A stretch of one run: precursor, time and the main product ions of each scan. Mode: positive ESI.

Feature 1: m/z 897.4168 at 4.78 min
strong (>30%): 373.184 427.267 504.281 505.285
medium (5-30%): 119.046 136.074 243.132 260.163 374.179 459.199 487.251 489.247 491.189 638.253

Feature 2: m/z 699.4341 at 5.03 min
strong (>30%): 369.192 387.204
medium (5-30%): 229.073 277.212 287.114 353.233 356.881 365.193 367.223 369.235 370.196 373.200 388.208 389.209

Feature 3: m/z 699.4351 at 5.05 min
strong (>30%): 369.195 387.205
medium (5-30%): 184.075 351.208 353.225 365.197 366.217 370.199 371.196 387.106 387.245 388.211 391.214 445.143

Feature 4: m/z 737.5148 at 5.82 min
strong (>30%): 349.198 409.253 410.261
medium (5-30%): 179.114 184.071 227.123 229.165 350.203 351.205 351.253 352.253 369.259 409.324 411.262

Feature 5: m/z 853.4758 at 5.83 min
strong (>30%): 409.255 410.261 467.216
medium (5-30%): 352.184 369.189 405.226 411.258 425.222 462.195 463.185 464.204 471.234 472.258 523.207

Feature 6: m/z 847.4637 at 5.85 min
strong (>30%): 184.071 351.187 369.195 409.253 425.222 426.220 461.196 463.197
medium (5-30%): 407.211 410.255 421.187 449.252 461.250 462.202

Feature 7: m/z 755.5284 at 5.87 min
strong (>30%): 373.197 409.255 410.259
medium (5-30%): 229.142 269.174 351.253 365.226 369.260 372.185 375.209 377.231 385.191 401.199 405.224

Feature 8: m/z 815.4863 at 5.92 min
strong (>30%): 409.256 427.208 429.224 430.226
medium (5-30%): 253.151 269.137 387.214 405.217 410.260 428.213 431.235 432.240 433.254 499.064

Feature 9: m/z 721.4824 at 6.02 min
strong (>30%): 335.221 407.239 408.244 409.255 410.257
medium (5-30%): 184.073 213.111 336.219 359.213 363.214 373.232 375.209 377.233 411.264

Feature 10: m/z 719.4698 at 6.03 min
strong (>30%): 335.220 336.220 407.240 409.255
medium (5-30%): 95.065 184.074 189.859 337.237 363.208 377.222 405.224 408.240 410.257 423.264

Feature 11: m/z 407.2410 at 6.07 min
strong (>30%): 407.242
medium (5-30%): 83.083 91.053 111.081 119.088 121.063 131.082 145.068 220.127 225.080 238.133 247.143 291.125 300.128

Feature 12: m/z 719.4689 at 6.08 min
strong (>30%): 335.220 407.241
medium (5-30%): 408.242 409.253
weak (<5%): 184.070 280.263 307.100 322.105 333.205 334.211 336.223 377.227 405.224 407.317

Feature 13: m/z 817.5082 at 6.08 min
strong (>30%): 407.237 429.223 433.256 434.257
medium (5-30%): 184.071 225.071 408.250 409.251 410.259 430.222 431.234 435.206 435.257 473.249

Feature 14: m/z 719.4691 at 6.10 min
strong (>30%): 407.239 408.242
medium (5-30%): 335.218 405.216 409.247
weak (<5%): 184.071 336.222 337.162 337.220 363.211 365.230 403.208 407.103 411.274

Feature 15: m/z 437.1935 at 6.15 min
strong (>30%): 437.191
medium (5-30%): 143.083 149.041 178.054 179.071 184.102 187.113 244.136 261.078 264.287 271.100 278.140 309.158 435.185

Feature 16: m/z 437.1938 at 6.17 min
strong (>30%): 437.194
medium (5-30%): 88.075 105.070 109.102 132.084 137.060 175.096 177.024 184.072 193.069 257.962 273.140 284.210 434.248

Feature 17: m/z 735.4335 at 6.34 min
strong (>30%): 184.073 335.224 347.217 365.229 367.179 369.197 387.221 389.227 407.239 408.239 408.273 421.207
medium (5-30%): 351.183 393.261

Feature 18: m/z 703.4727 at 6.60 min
strong (>30%): 391.246
medium (5-30%): 184.074 333.201 334.204 357.195 365.230 389.227 390.236 392.249 393.257
weak (<5%): 227.211 363.205 378.715 395.262

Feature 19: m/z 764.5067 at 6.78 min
strong (>30%): 313.272 391.244 392.249
medium (5-30%): 184.072 216.060 282.277 314.275 333.200 389.235 393.249 395.278 436.277 454.289 455.294

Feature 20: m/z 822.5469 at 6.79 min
strong (>30%): 184.071 313.273 436.282 454.293 455.291 496.332 518.324
medium (5-30%): 175.079 306.110 356.982 391.242 455.032 459.251 497.341

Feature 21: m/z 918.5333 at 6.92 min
strong (>30%): 184.072
medium (5-30%): 104.104 124.997 185.081 186.075 233.158 328.760 439.333 480.301 530.258 836.909 882.535 915.502 918.542

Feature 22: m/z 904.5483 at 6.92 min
strong (>30%): 184.074
medium (5-30%): 104.105 138.131 185.078 391.239 462.377 810.432 866.499 870.525 883.494 884.531 901.512 902.531 904.543

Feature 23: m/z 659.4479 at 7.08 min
strong (>30%): 333.203 334.207 349.235
medium (5-30%): 184.074 315.193 316.198 331.186 350.239
weak (<5%): 86.094 347.217 349.128 367.175 393.272 394.265

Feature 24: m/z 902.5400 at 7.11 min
strong (>30%): 184.073
medium (5-30%): 117.092 185.076 186.077 364.276 463.177 603.401 620.385 687.465 882.582 885.537 900.524 900.707 902.528

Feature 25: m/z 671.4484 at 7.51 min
strong (>30%): 347.219
medium (5-30%): 184.074 345.201 348.223 349.234 351.252 373.237 375.250
weak (<5%): 319.222 350.237 374.238 376.261 484.360 611.323

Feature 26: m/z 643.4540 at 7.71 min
strong (>30%): 319.224 347.220
medium (5-30%): 184.073 185.074 293.214 320.226 321.239 333.241 341.208 348.223 349.219 505.376
weak (<5%): 344.222 503.367

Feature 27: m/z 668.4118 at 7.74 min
strong (>30%): 347.218 477.357
medium (5-30%): 137.058 155.011 184.074 293.209 341.299 343.224 344.227 348.223 366.295 478.361 479.360 664.460

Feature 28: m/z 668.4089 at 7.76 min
strong (>30%): 184.075 319.223 347.219 477.356 478.359
medium (5-30%): 137.058 185.076 211.096 343.225 369.237 370.238 375.249 479.358 483.363

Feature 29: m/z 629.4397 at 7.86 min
strong (>30%): 347.218
medium (5-30%): 184.072 305.211 311.263 319.224 321.238 329.210 330.216 333.232 345.238 348.222 349.237 447.309 489.359

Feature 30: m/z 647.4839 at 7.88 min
strong (>30%): 184.073 319.223 321.239
medium (5-30%): 155.011 317.209 320.228 322.249 329.206 346.242 347.218 348.221 349.228 351.251 645.430

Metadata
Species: Mus musculus
Acquired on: maXis
Method: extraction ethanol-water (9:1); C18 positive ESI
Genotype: specific pathogen free
Extract: ethanol-water (9:1)
Health: healthy
Sex: female
Title: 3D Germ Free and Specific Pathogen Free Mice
